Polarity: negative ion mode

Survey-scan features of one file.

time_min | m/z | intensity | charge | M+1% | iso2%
8.75 | 278.929 | 2.4e5 | - | - | -
8.75 | 161.026 | 1.9e5 | - | - | -
8.75 | 317.068 | 1.7e5 | - | - | -
8.75 | 279.173 | 1.6e5 | - | - | -
8.75 | 141.031 | 1.6e5 | - | - | -
8.75 | 192.989 | 1.6e5 | - | - | -
8.75 | 402.119 | 1.3e5 | - | - | -
8.75 | 249.043 | 1.2e5 | - | - | -
8.75 | 116.035 | 1.2e5 | - | - | -
8.75 | 398.058 | 1.1e5 | - | - | -
8.75 | 320.032 | 1.1e5 | - | - | -
8.75 | 230.987 | 1.1e5 | - | - | -
8.75 | 274.057 | 8.8e4 | - | - | -
8.75 | 326.073 | 8.2e4 | - | - | -
8.75 | 204.015 | 8.1e4 | - | - | -
8.75 | 323.079 | 8.0e4 | - | - | -
8.75 | 384.079 | 7.4e4 | - | - | -
8.75 | 359.048 | 6.7e4 | - | - | -
8.75 | 339.004 | 5.9e4 | - | - | -
8.75 | 411.090 | 5.6e4 | - | - | -
8.75 | 333.063 | 5.5e4 | - | - | -
8.75 | 395.028 | 5.2e4 | - | - | -
8.75 | 281.249 | 5.0e4 | - | - | -
8.75 | 313.033 | 4.9e4 | - | - | -
8.75 | 438.094 | 4.9e4 | - | - | -
8.77 | 393.080 | 7.3e4 | - | - | -
8.77 | 344.980 | 5.6e4 | - | - | -
8.77 | 401.110 | 4.7e4 | - | - | -
8.77 | 371.048 | 4.5e5 | - | - | -
8.77 | 308.099 | 2.3e5 | - | - | -
8.77 | 74.025 | 1.5e5 | - | - | -
8.77 | 159.067 | 9.3e4 | - | - | -
8.77 | 466.134 | 8.4e4 | - | - | -
8.77 | 309.096 | 7.6e4 | - | - | -
8.77 | 316.117 | 6.8e4 | - | - | -
8.77 | 129.031 | 6.6e4 | - | - | -
8.77 | 244.047 | 5.9e4 | - | - | -
8.77 | 441.089 | 5.6e4 | - | - | -
8.77 | 364.107 | 5.6e4 | - | - | -
8.77 | 233.012 | 5.1e4 | - | - | -
